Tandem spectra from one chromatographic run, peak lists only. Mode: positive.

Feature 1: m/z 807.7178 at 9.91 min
m/z	RelativeIntensity
59.0632	0.107
184.0738	0.138
185.0787	0.036
519.4318	0.061
547.4700	0.071
575.5049	0.042
624.5665	0.042
748.4904	0.048
789.7823	0.062
807.7109	1.000

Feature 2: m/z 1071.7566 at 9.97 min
m/z	RelativeIntensity
116.9675	0.050
195.0361	0.983
1071.7588	1.000

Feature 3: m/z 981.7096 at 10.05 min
m/z	RelativeIntensity
429.3710	0.042
787.5997	0.221
787.6592	0.050
875.7112	0.088
899.7051	1.000
981.7004	0.472

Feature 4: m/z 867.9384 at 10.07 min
m/z	RelativeIntensity
564.8007	1.000
578.5370	0.350
579.5151	0.373
580.5141	0.270
597.4858	0.237
599.5161	0.237
602.5238	0.418
604.5338	0.334
809.5759	0.276
850.7327	0.396

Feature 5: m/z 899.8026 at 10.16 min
m/z	RelativeIntensity
59.0630	0.193
577.5061	0.197
598.4912	0.156
599.4937	0.433
600.4995	0.683
601.5097	0.826
602.5141	0.879
603.5229	0.465
604.5255	0.365
882.7481	1.000

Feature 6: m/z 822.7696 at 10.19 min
m/z	RelativeIntensity
522.4612	0.275
523.4661	0.512
524.4745	0.639
525.4781	0.668
548.4741	0.759
549.4792	1.000
550.4901	0.330
551.4952	0.386
576.5040	0.640
577.5098	0.770

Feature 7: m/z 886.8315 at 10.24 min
m/z	RelativeIntensity
573.4855	0.603
575.5001	0.883
577.5146	0.440
581.8347	0.910
582.8408	0.425
599.4999	1.000
601.5147	0.844
613.8929	0.489
868.8411	0.668
869.7524	0.440

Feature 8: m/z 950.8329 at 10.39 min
m/z	RelativeIntensity
601.5165	0.829
603.5289	0.319
604.5350	0.496
605.5401	0.393
627.5286	0.167
628.5388	0.136
629.5421	0.147
651.5316	0.865
653.5474	0.762
933.7847	1.000

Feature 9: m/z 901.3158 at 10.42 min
m/z	RelativeIntensity
577.5140	0.041
578.5222	0.101
579.5237	0.106
601.5176	1.000
602.5220	0.435
603.5332	0.490
604.5389	0.206
883.7717	0.110
884.7739	0.068
901.3160	0.065

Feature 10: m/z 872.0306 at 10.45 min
m/z	RelativeIntensity
573.4824	0.546
574.5744	0.206
575.5043	0.776
576.5069	0.321
598.4879	0.133
599.4956	0.262
601.5007	0.155
853.7230	1.000
854.7952	0.238
854.8220	0.198

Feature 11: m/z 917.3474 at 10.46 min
m/z	RelativeIntensity
611.8786	0.231
612.8828	1.000
613.8895	0.787
614.8956	0.146
917.3408	0.797

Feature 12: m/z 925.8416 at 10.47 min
m/z	RelativeIntensity
577.5170	0.205
578.5211	0.325
603.5334	0.578
604.5371	1.000
624.5048	0.249
625.5178	0.180
626.5206	0.370
628.5362	0.277
652.5359	0.157
908.7764	0.527

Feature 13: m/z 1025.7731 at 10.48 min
m/z	RelativeIntensity
116.9680	0.049
195.0356	0.944
1025.7660	1.000

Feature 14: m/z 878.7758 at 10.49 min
m/z	RelativeIntensity
576.5034	0.308
577.5096	0.675
578.5153	0.931
579.5206	1.000
580.5311	0.629
581.5301	0.379
602.5231	0.262
603.5242	0.634
604.5278	0.851
605.5322	0.530

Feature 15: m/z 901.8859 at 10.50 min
m/z	RelativeIntensity
578.5215	0.118
599.5023	0.229
600.5058	0.391
601.5166	0.786
602.5196	1.000
603.5326	0.648
604.5353	0.831
628.5377	0.202
866.7673	0.103
884.7757	0.654

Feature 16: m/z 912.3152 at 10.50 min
m/z	RelativeIntensity
602.5172	0.029
607.8544	0.220
608.8594	0.276
609.8663	0.251
610.8740	0.181
611.8768	0.128
612.8842	0.080
613.8885	0.034
894.8611	0.032
912.3138	1.000

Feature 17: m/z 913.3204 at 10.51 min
m/z	RelativeIntensity
591.5350	0.023
607.8568	0.031
608.8596	0.297
609.8666	0.346
610.8722	0.302
611.8787	0.198
612.8845	0.121
613.8897	0.049
894.8564	0.066
913.3192	1.000

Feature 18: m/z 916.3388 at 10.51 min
m/z	RelativeIntensity
610.8726	0.113
611.8787	0.825
612.8854	0.772
613.8911	0.379
614.8925	0.051
916.3369	1.000

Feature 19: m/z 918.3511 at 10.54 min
m/z	RelativeIntensity
612.8839	0.232
613.8885	1.000
614.8961	0.227
918.3470	0.923

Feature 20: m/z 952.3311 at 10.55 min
m/z	RelativeIntensity
603.5381	0.607
604.5382	1.000
605.5433	0.674
606.5521	0.543
650.5225	0.344
652.5313	0.467
653.5447	0.403
934.7909	0.409
935.8008	0.453
952.3404	0.476

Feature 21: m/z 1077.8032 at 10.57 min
m/z	RelativeIntensity
116.9689	0.041
195.0368	0.885
1077.7991	1.000

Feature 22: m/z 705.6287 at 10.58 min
m/z	RelativeIntensity
59.0629	0.295
184.0739	0.111
203.1822	0.038
215.1807	0.040
233.2250	0.066
259.2410	0.045
273.2563	0.046
287.2775	0.042
369.3511	0.423
705.6225	1.000

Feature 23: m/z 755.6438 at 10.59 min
m/z	RelativeIntensity
59.0627	0.204
364.2809	0.023
369.3558	0.114
695.5757	0.073
696.5750	0.220
755.6372	1.000

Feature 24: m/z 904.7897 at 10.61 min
m/z	RelativeIntensity
603.5312	0.276
604.5353	0.944
605.5389	1.000
887.7910	0.084

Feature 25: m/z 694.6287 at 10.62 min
m/z	RelativeIntensity
369.3512	0.058
370.3555	0.228
371.3597	0.353
372.3629	0.224
373.3638	0.098
579.5351	1.000
694.6353	0.188

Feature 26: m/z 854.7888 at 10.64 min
m/z	RelativeIntensity
551.5009	0.093
553.5086	0.105
554.5132	0.128
555.5125	0.074
577.5157	0.104
578.5193	0.069
579.5244	0.188
580.5276	0.241
581.5311	0.164
854.7967	1.000

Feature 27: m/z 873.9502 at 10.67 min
m/z	RelativeIntensity
574.4977	0.409
574.5869	1.000
575.4954	0.614
576.5033	0.990
599.5120	0.212
600.5002	0.442
600.5212	0.266
856.7424	0.406
856.8165	0.259
856.8641	0.231

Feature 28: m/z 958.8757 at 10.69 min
m/z	RelativeIntensity
100.1124	0.069
265.2486	0.011
339.2877	0.014
577.5242	0.036
601.5131	0.111
603.5285	0.139
605.5455	0.113
629.5351	0.033
885.7729	0.011
958.8723	1.000

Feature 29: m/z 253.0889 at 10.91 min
m/z	RelativeIntensity
59.0630	0.453
116.9685	0.702
134.9786	0.075
195.0372	1.000
253.0907	0.106

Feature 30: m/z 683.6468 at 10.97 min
m/z	RelativeIntensity
59.0629	0.560
195.0414	0.068
257.2212	0.079
369.3541	0.523
370.3600	0.170
384.3872	0.058
385.3493	0.096
579.5331	0.165
623.8850	0.129
683.6533	1.000

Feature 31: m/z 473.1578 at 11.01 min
m/z	RelativeIntensity
116.9679	0.135
195.0363	0.712
237.0836	1.000
279.0937	0.111
473.1580	0.169

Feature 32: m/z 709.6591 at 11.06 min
m/z	RelativeIntensity
59.0626	0.357
594.5267	0.017
709.6577	1.000

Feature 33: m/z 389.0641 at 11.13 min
m/z	RelativeIntensity
116.9680	0.259
195.0361	1.000
371.0541	0.224
389.0634	0.067

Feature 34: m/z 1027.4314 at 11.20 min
m/z	RelativeIntensity
616.9299	0.045
633.9257	0.160
634.9343	1.000
635.9398	0.089
760.0099	0.135
902.3284	0.056
1027.4276	0.939

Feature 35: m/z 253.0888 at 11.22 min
m/z	RelativeIntensity
59.0628	0.467
116.9681	0.719
134.9785	0.060
195.0357	1.000
253.0885	0.140

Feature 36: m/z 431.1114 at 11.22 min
m/z	RelativeIntensity
116.9678	0.139
195.0352	0.650
237.0829	1.000
431.1115	0.079

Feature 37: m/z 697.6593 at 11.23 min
m/z	RelativeIntensity
59.0630	0.115
257.2261	0.043
397.3833	0.644
398.3840	1.000
582.5403	0.070
697.6638	0.709

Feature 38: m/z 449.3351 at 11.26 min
m/z	RelativeIntensity
59.0624	1.000
116.9640	0.043
195.0365	0.083
237.0804	0.069
238.9301	0.052
255.1878	0.043
361.0038	0.051
373.0614	0.065
391.0671	0.053
449.3398	0.819

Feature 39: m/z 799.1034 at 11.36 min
m/z	RelativeIntensity
217.0176	0.601
411.0467	1.000
605.0751	0.322
799.1035	0.188

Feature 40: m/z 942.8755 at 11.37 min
m/z	RelativeIntensity
369.3542	0.039
599.5012	0.104
643.5980	0.229
645.6165	0.728
647.6274	0.093
669.6129	0.085
671.6472	0.032
925.8526	0.208
942.8788	1.000

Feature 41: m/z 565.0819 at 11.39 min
m/z	RelativeIntensity
195.0361	0.221
310.9969	0.044
329.0079	0.118
371.0540	1.000
565.0825	0.084

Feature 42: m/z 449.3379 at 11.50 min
m/z	RelativeIntensity
59.0626	0.729
195.0344	0.123
239.0027	0.033
254.9776	0.042
255.0878	0.045
361.0321	0.030
387.0906	0.033
449.3377	1.000

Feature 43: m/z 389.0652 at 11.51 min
m/z	RelativeIntensity
116.9684	0.267
195.0364	1.000
371.0530	0.225
389.0652	0.071

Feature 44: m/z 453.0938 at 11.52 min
m/z	RelativeIntensity
217.0175	0.314
259.0645	1.000
453.0924	0.344

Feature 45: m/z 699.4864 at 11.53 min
m/z	RelativeIntensity
309.1342	0.010
398.3759	0.015
550.6311	0.019
579.5333	0.195
601.5162	0.238
639.1660	0.012
697.2705	0.019
699.4879	1.000

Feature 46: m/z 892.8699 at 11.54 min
m/z	RelativeIntensity
577.5205	0.090
591.5727	0.190
593.5870	0.584
619.6033	0.632
621.6157	0.097
647.6392	0.100
827.6379	0.075
834.5969	0.083
875.8402	0.136
892.8625	1.000

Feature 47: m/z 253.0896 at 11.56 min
m/z	RelativeIntensity
59.0629	0.411
116.9684	0.737
134.9783	0.058
195.0362	1.000
253.0890	0.104

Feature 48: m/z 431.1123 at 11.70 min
m/z	RelativeIntensity
116.9682	0.144
195.0357	0.664
237.0830	1.000
431.1111	0.096

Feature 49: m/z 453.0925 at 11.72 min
m/z	RelativeIntensity
217.0174	0.294
259.0636	1.000
453.0930	0.323

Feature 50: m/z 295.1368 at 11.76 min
m/z	RelativeIntensity
116.9684	0.500
134.9787	0.060
195.0360	0.935
237.0833	1.000

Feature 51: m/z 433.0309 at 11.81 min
m/z	RelativeIntensity
186.9961	0.046
195.0374	0.102
217.0179	0.110
237.0811	0.043
238.9995	1.000
239.0860	0.083
269.0008	0.074
314.9871	0.049
347.9619	0.043
433.0282	0.340

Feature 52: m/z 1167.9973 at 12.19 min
m/z	RelativeIntensity
429.3719	1.000
445.3669	0.358
1167.9967	0.787

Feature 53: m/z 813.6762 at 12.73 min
m/z	RelativeIntensity
184.0730	0.238
628.5369	0.016
795.6677	0.010
813.6822	1.000

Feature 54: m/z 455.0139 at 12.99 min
m/z	RelativeIntensity
217.0190	0.040
232.9854	0.039
239.0002	0.562
259.0630	0.069
260.0682	0.078
261.0733	0.073
261.1098	0.489
369.9712	0.060
394.9706	0.090
455.0117	1.000

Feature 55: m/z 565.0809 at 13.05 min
m/z	RelativeIntensity
195.0355	0.228
310.9964	0.053
329.0068	0.130
371.0527	1.000
565.0828	0.096

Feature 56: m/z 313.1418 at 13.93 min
m/z	RelativeIntensity
59.0627	0.076
91.0554	0.866
105.0293	0.154
149.0231	1.000
187.0320	0.059
205.0856	0.262
226.9894	0.122
269.0366	0.207
296.1977	0.064
313.1422	0.389

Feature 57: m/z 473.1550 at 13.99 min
m/z	RelativeIntensity
116.9684	0.134
195.0356	0.752
237.0830	1.000
279.0922	0.121
473.1560	0.208

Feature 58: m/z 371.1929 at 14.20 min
m/z	RelativeIntensity
59.0625	0.265
116.9682	0.463
134.9782	0.054
184.8573	0.044
195.0359	1.000
268.2652	0.047
268.9496	0.099
310.9980	0.123
329.0081	0.264
353.0437	0.091

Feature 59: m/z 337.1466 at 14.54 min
m/z	RelativeIntensity
59.0627	0.331
116.9703	0.041
195.0358	0.051
201.0465	0.232
232.9712	0.046
254.9825	0.081
277.0251	0.088
279.0933	1.000
337.1461	0.357

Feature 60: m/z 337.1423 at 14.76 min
m/z	RelativeIntensity
59.0627	0.300
195.0350	0.052
201.0452	0.228
216.9529	0.040
254.9870	0.092
277.0278	0.098
279.0941	1.000
337.1466	0.355

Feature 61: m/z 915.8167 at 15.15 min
m/z	RelativeIntensity
59.0624	0.053
721.4571	0.033
721.4962	0.101
833.5868	0.015
915.8074	1.000

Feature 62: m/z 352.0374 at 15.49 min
m/z	RelativeIntensity
59.0615	0.042
146.8731	0.172
148.8892	0.243
232.9821	1.000
250.9934	0.301
292.0197	0.054
293.0045	0.687
311.0157	0.189
352.0407	0.179

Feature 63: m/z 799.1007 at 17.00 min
m/z	RelativeIntensity
217.0178	0.587
411.0462	1.000
587.0607	0.056
605.0737	0.304
799.1022	0.177

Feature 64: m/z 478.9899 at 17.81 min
m/z	RelativeIntensity
238.9999	0.124
314.9848	0.906
354.9728	0.061
358.9595	0.105
396.9413	0.073
396.9901	1.000
418.9091	0.063
418.9781	0.060
436.9897	0.067
478.9889	0.964

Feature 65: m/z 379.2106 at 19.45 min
m/z	RelativeIntensity
149.0229	0.140
172.9430	0.087
196.9436	0.077
214.9538	1.000
232.9657	0.106
256.9641	0.278
257.0019	0.106
258.9595	0.354
275.0108	0.084
276.9606	0.117

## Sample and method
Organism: Homo sapiens
Study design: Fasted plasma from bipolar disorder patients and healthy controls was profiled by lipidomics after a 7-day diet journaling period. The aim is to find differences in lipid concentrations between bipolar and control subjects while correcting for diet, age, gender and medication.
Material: fasted plasma
Clinical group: healthy control
Method: positive mode QTOF
Title: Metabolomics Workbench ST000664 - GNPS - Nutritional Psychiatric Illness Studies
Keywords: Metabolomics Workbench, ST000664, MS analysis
